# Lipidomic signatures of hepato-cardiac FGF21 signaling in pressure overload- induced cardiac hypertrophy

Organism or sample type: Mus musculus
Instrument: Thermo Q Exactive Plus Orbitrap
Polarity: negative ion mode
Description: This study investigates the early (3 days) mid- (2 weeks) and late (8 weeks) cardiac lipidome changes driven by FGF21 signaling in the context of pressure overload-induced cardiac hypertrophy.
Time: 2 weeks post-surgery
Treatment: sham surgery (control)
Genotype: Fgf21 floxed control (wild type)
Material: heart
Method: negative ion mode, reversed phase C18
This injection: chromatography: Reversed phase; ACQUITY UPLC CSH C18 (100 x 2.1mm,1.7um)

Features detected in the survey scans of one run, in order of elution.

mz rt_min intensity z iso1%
397.031 9.20 8.4e4 - -
873.568 9.20 8.2e4 - -
399.027 9.20 6.5e4 - -
572.482 9.21 3.0e5 1 46
827.629 9.21 2.2e5 1 51
621.522 9.21 1.0e5 - -
625.050 9.21 8.4e4 - -
245.004 9.21 8.3e4 - -
908.460 9.21 6.8e4 - -
909.459 9.22 1.6e5 1 64
259.001 9.22 1.5e5 - -
405.017 9.22 1.2e5 - -
323.014 9.22 1.2e5 - -
389.006 9.22 8.7e4 - -
593.044 9.22 8.3e4 - -
363.009 9.22 6.6e4 - -
632.508 9.24 1.0e5 - -
529.031 9.24 9.4e4 - -
238.995 9.24 7.4e4 - -
207.004 9.24 7.2e4 - -
864.613 9.24 6.7e4 - -
635.054 9.24 6.4e4 - -
1328.051 9.25 1.5e5 - -
152.996 9.25 1.1e5 - -
212.997 9.25 1.1e5 - -
763.539 9.25 1.1e5 - -
223.019 9.25 8.4e4 - -
659.053 9.25 7.5e4 - -
315.008 9.25 7.4e4 - -
537.509 9.25 7.3e4 - -
517.031 9.25 6.6e4 - -
461.044 9.25 6.4e4 - -
941.473 9.26 1.1e5 - -
391.003 9.26 8.0e4 - -
154.991 9.26 7.8e4 - -
569.024 9.26 7.8e4 - -
537.018 9.26 7.1e4 - -
838.596 9.27 1.1e5 - -
252.990 9.27 7.3e4 - -
571.041 9.27 7.1e4 - -
545.026 9.27 7.0e4 - -
757.050 9.27 6.9e4 - -
693.039 9.27 6.7e4 - -
862.561 9.27 6.6e4 - -
429.037 9.28 7.3e4 - -
230.988 9.28 7.1e4 - -
173.002 9.28 7.1e4 - -
557.025 9.28 6.9e4 - -
345.018 9.28 6.8e4 - -
347.034 9.28 6.6e4 - -
1329.054 9.29 1.6e5 1 47
1002.523 9.29 1.2e5 - -
453.018 9.29 7.3e4 - -
789.057 9.29 6.5e4 - -
767.544 9.30 2.9e5 - -
860.455 9.30 2.4e5 1 54
1004.524 9.30 1.3e5 - -
222.884 9.30 1.3e5 - -
525.019 9.30 9.6e4 - -
969.573 9.30 9.0e4 - -
319.003 9.30 8.5e4 - -
513.019 9.30 8.4e4 - -
431.016 9.30 8.4e4 - -
573.037 9.30 6.7e4 - -
585.019 9.30 6.6e4 - -
499.021 9.30 6.6e4 - -
274.996 9.30 6.6e4 - -
473.283 9.31 1.3e5 - -
479.034 9.31 1.1e5 - -
487.021 9.31 1.0e5 - -
649.033 9.31 8.4e4 - -
463.023 9.31 7.9e4 - -
421.013 9.31 7.2e4 - -
577.032 9.31 6.8e4 - -
591.047 9.31 6.8e4 - -
211.001 9.31 6.4e4 - -
607.022 9.31 6.4e4 - -
611.034 9.32 8.0e4 - -
549.038 9.32 6.8e4 - -
595.040 9.32 6.4e4 - -
579.028 9.33 9.8e4 - -
212.910 9.33 9.1e4 - -
609.039 9.33 6.8e4 - -
549.018 9.33 6.6e4 - -
1003.523 9.34 2.0e5 - -
589.032 9.34 7.8e4 - -
481.013 9.34 6.9e4 - -
768.547 9.35 1.4e5 - -
844.565 9.35 1.2e5 1 65
824.455 9.35 1.0e5 1 62
527.035 9.35 9.1e4 - -
934.430 9.35 8.9e4 - -
381.000 9.35 8.2e4 - -
808.551 9.36 2.5e5 1 40
787.549 9.36 8.2e4 - -
173.044 9.36 7.3e4 - -
539.035 9.36 7.0e4 - -
575.053 9.36 6.9e4 - -
631.041 9.36 6.5e4 - -
795.557 9.37 2.4e5 - -
968.569 9.37 1.2e5 - -
289.012 9.37 9.1e4 - -
559.041 9.37 8.2e4 - -
523.060 9.37 8.0e4 - -
627.029 9.37 7.0e4 - -
555.029 9.37 6.9e4 - -
641.046 9.37 6.8e4 - -
399.010 9.37 6.6e4 - -
669.040 9.37 6.5e4 - -
477.038 9.38 9.8e4 - -
599.035 9.38 9.6e4 - -
643.040 9.38 9.3e4 - -
331.023 9.38 8.3e4 - -
491.034 9.38 8.0e4 - -
665.043 9.38 7.9e4 - -
171.006 9.38 6.9e4 - -
413.026 9.39 9.9e4 - -
922.580 9.39 7.6e4 - -
459.011 9.39 7.0e4 - -
726.536 9.40 1.6e5 - -
675.047 9.40 9.9e4 - -
417.018 9.40 9.2e4 - -
195.006 9.40 8.6e4 - -
170.990 9.40 8.5e4 - -
908.543 9.40 8.3e4 - -
537.039 9.40 7.4e4 - -
216.992 9.41 7.4e4 - -
833.602 9.41 7.2e4 - -
936.432 9.42 1.2e5 - -
317.007 9.42 8.9e4 - -
761.064 9.42 8.0e4 - -
933.431 9.43 1.2e5 - -
792.272 9.43 9.2e4 - -
601.031 9.43 6.9e4 - -
795.573 9.44 2.3e5 - -
934.430 9.44 1.3e5 - -
804.555 9.45 1.4e5 - -
197.763 9.45 7.2e4 - -
789.812 9.46 1.6e5 1 57
802.618 9.46 1.4e5 - -
577.032 9.46 9.0e4 - -
637.032 9.48 1.0e5 - -
657.057 9.48 7.1e4 - -
846.551 9.49 2.6e5 - -
776.561 9.49 2.0e5 1 57
267.010 9.49 1.2e5 - -
565.049 9.49 7.7e4 - -
858.527 9.50 1.8e5 - -
381.020 9.50 1.0e5 - -
791.267 9.51 1.8e5 - -
349.013 9.51 1.3e5 - -
399.010 9.51 8.0e4 - -
284.998 9.51 7.4e4 - -
391.227 9.51 6.4e4 - -
419.257 9.52 1.5e5 - -
299.016 9.52 9.7e4 - -
889.475 9.53 2.2e5 - -
171.019 9.53 8.7e4 - -
431.016 9.53 7.7e4 - -
230.987 9.53 7.3e4 - -
258.901 9.54 1.0e5 - -
639.066 9.54 8.9e4 - -
621.038 9.54 6.4e4 - -
200.858 9.56 2.9e5 - -
700.530 9.56 2.4e5 1 41
231.931 9.56 1.9e5 - -
212.997 9.56 9.3e4 - -
235.003 9.56 7.4e4 - -
916.482 9.57 1.6e5 1 78
853.645 9.58 2.1e5 - -
938.471 9.58 2.1e5 - -
848.456 9.58 1.8e5 1 82
746.713 9.58 1.1e5 1 60
820.585 9.58 8.1e4 - -
245.004 9.58 7.7e4 - -
591.048 9.58 7.0e4 - -
212.910 9.60 1.2e5 - -
968.570 9.60 7.7e4 1 64
736.530 9.61 2.8e5 1 46
892.609 9.61 2.3e5 1 50
541.031 9.61 8.2e4 - -
591.028 9.61 8.1e4 - -
331.003 9.61 7.8e4 - -
230.988 9.61 7.5e4 - -
774.546 9.62 3.9e5 - -
745.707 9.62 6.8e4 - -
297.163 9.63 8.3e4 - -
601.031 9.63 8.1e4 - -
451.003 9.63 7.4e4 - -
383.015 9.64 1.1e5 - -
501.036 9.64 9.8e4 - -
1029.539 9.64 8.8e4 1 55
597.019 9.64 7.9e4 - -
1004.524 9.64 6.7e4 - -
695.505 9.64 6.4e4 - -
197.002 9.65 1.1e5 - -
363.010 9.65 7.2e4 - -
814.598 9.65 7.1e4 - -
630.515 9.65 6.5e4 - -
722.504 9.66 3.5e5 1 63
625.517 9.66 1.7e5 1 44
212.997 9.66 7.3e4 - -
433.049 9.66 7.1e4 - -
886.573 9.68 1.4e5 1 56
897.459 9.68 1.1e5 - -
421.012 9.68 7.4e4 - -
676.514 9.69 1.5e5 1 53
308.998 9.69 8.7e4 - -
465.018 9.70 1.1e5 - -
245.004 9.70 9.7e4 - -
850.561 9.70 9.3e4 1 46
255.006 9.70 7.4e4 - -
818.573 9.70 6.9e4 - -
395.015 9.71 8.3e4 - -
403.022 9.71 7.8e4 - -
793.581 9.71 7.6e4 - -
762.545 9.72 2.0e5 1 48
176.997 9.72 9.8e4 - -
319.003 9.72 9.7e4 - -
399.027 9.72 6.7e4 - -
355.020 9.73 1.7e5 - -
241.010 9.73 1.5e5 - -
223.019 9.73 7.2e4 - -
365.025 9.75 1.0e5 - -
726.547 9.75 8.4e4 1 40
248.999 9.75 7.5e4 - -
461.044 9.75 6.6e4 - -
473.005 9.75 6.4e4 - -
343.853 9.75 6.4e4 - -
838.597 9.76 1.6e5 1 59
230.988 9.76 8.0e4 - -
647.053 9.76 6.8e4 - -
427.021 9.77 7.9e4 - -
515.052 9.77 7.3e4 - -
944.570 9.78 2.4e5 - -
792.578 9.78 1.5e5 - -
187.977 9.78 1.0e5 - -
268.986 9.78 7.2e4 - -
946.576 9.78 7.0e4 - -
449.024 9.78 6.7e4 - -
770.573 9.79 3.4e5 - -
206.972 9.79 9.1e4 - -
198.941 9.79 8.2e4 - -
201.940 9.79 7.9e4 - -
327.008 9.79 7.5e4 - -
301.012 9.79 7.5e4 - -
483.009 9.79 7.3e4 - -
978.524 9.80 2.7e5 - -
323.014 9.80 1.2e5 - -
257.005 9.80 8.7e4 - -
559.022 9.80 7.6e4 - -
945.573 9.81 1.5e5 - -
156.894 9.81 1.1e5 - -
229.009 9.81 9.9e4 - -
847.583 9.81 9.2e4 - -
431.033 9.81 6.6e4 - -
980.525 9.82 2.6e5 1 41
162.892 9.82 1.5e5 - -
160.891 9.82 1.1e5 - -
511.040 9.82 7.3e4 - -
385.011 9.82 7.1e4 - -
465.055 9.82 6.6e4 - -
898.581 9.83 1.7e5 1 56
821.568 9.83 8.0e4 - -
834.605 9.84 2.3e5 - -
202.993 9.84 9.6e4 - -
194.923 9.84 9.0e4 - -
784.550 9.84 7.8e4 - -
230.988 9.84 7.1e4 - -
353.005 9.84 6.9e4 - -
771.576 9.85 1.7e5 - -
182.986 9.85 8.1e4 - -
158.892 9.85 7.3e4 - -
154.991 9.85 7.1e4 - -
295.001 9.85 7.0e4 - -
215.013 9.85 6.7e4 - -
778.541 9.86 1.1e5 - -
435.028 9.86 7.5e4 - -
236.995 9.86 6.6e4 - -
820.565 9.87 1.6e5 - -
159.893 9.87 1.0e5 - -
816.451 9.87 8.5e4 - -
220.887 9.88 2.0e5 - -
337.030 9.88 1.3e5 - -
397.031 9.88 7.6e4 - -
173.925 9.89 1.6e5 - -
303.008 9.89 8.7e4 - -
779.544 9.89 6.8e4 - -
573.037 9.89 6.7e4 - -
336.994 9.89 6.6e4 - -
315.028 9.89 6.4e4 - -
341.004 9.90 1.4e5 - -
164.996 9.90 7.6e4 - -
593.044 9.90 7.2e4 - -
397.011 9.90 6.8e4 - -
865.453 9.91 2.1e5 - -
719.534 9.91 1.3e5 - -
401.042 9.91 8.1e4 - -
340.860 9.92 1.3e5 - -
320.998 9.92 7.9e4 - -
245.004 9.92 7.7e4 - -
864.456 9.92 7.1e4 - -
537.018 9.92 6.5e4 - -
519.027 9.93 8.7e4 - -
429.037 9.93 8.6e4 - -
230.988 9.93 8.5e4 - -
226.994 9.94 1.3e5 - -
437.023 9.94 9.8e4 - -
212.997 9.94 8.0e4 - -
343.853 9.94 7.9e4 - -
804.556 9.95 2.1e5 - -
341.858 9.95 1.7e5 - -
289.012 9.95 9.0e4 - -
569.024 9.95 8.7e4 - -
369.036 9.95 8.4e4 - -
513.036 9.95 6.4e4 - -
794.572 9.96 1.2e5 - -
661.032 9.96 6.5e4 - -
391.002 9.98 8.5e4 - -
342.856 9.99 2.5e5 - -
273.017 9.99 1.3e5 - -
387.027 9.99 1.0e5 - -
485.025 9.99 6.7e4 - -
351.009 10.00 1.2e5 - -
405.017 10.00 1.2e5 - -
357.000 10.00 8.4e4 - -
358.996 10.00 6.7e4 - -
207.004 10.00 6.4e4 - -
212.997 10.02 1.1e5 - -
186.998 10.02 1.0e5 - -
321.018 10.02 9.8e4 - -
183.006 10.02 6.7e4 - -
333.019 10.03 9.7e4 - -
190.993 10.03 7.2e4 - -
557.026 10.03 7.0e4 - -
905.441 10.04 1.1e5 - -
234.983 10.04 6.7e4 - -
212.910 10.05 2.0e5 - -
608.527 10.06 2.1e5 1 39
579.028 10.06 8.7e4 - -
581.044 10.06 7.4e4 - -
836.455 10.07 6.8e4 - -
152.996 10.08 1.0e5 - -
621.038 10.08 6.7e4 - -
363.029 10.09 7.6e4 - -
453.019 10.09 6.5e4 - -
890.467 10.09 6.5e4 - -
917.474 10.10 1.8e5 - -
791.620 10.10 1.2e5 - -
593.025 10.10 7.2e4 - -
477.038 10.10 6.8e4 - -
258.901 10.13 3.0e5 - -
521.044 10.13 6.9e4 - -
815.629 10.13 6.8e4 - -
471.009 10.14 8.1e4 - -
509.024 10.14 8.0e4 - -
912.432 10.15 1.3e5 - -
896.498 10.15 8.2e4 - -
909.432 10.15 7.9e4 - -
906.434 10.15 7.3e4 1 82
767.238 10.15 7.1e4 - -
780.556 10.15 6.4e4 - -
864.471 10.16 3.4e5 1 44
911.432 10.16 7.7e4 - -
712.530 10.16 7.1e4 - -
639.029 10.16 6.5e4 - -
445.032 10.17 8.4e4 - -
413.006 10.17 7.8e4 - -
277.011 10.17 7.8e4 - -
235.003 10.17 7.3e4 - -
461.007 10.17 6.9e4 - -
555.030 10.17 6.8e4 - -
834.528 10.18 2.6e5 1 48
764.573 10.18 8.5e4 - -
317.007 10.18 7.6e4 - -
553.051 10.18 6.4e4 - -
267.010 10.18 6.4e4 - -
914.471 10.19 3.9e5 - -
417.001 10.19 7.3e4 - -
625.050 10.20 7.3e4 - -
513.019 10.20 7.2e4 - -
525.019 10.20 7.1e4 - -
744.547 10.21 3.4e5 1 16
842.465 10.21 2.0e5 1 51
910.432 10.21 9.9e4 - -
765.842 10.21 7.1e4 - -
549.038 10.21 6.8e4 - -
810.566 10.22 2.3e5 1 65
762.546 10.22 2.2e5 1 68
187.097 10.22 9.1e4 - -
609.039 10.22 7.2e4 - -
563.016 10.22 7.2e4 - -
587.035 10.22 6.9e4 - -
379.020 10.22 6.9e4 - -
517.031 10.22 6.7e4 - -
343.003 10.22 6.5e4 - -
801.566 10.23 1.8e5 - -
349.014 10.23 1.1e5 - -
784.551 10.23 9.1e4 1 48
367.004 10.23 8.1e4 - -
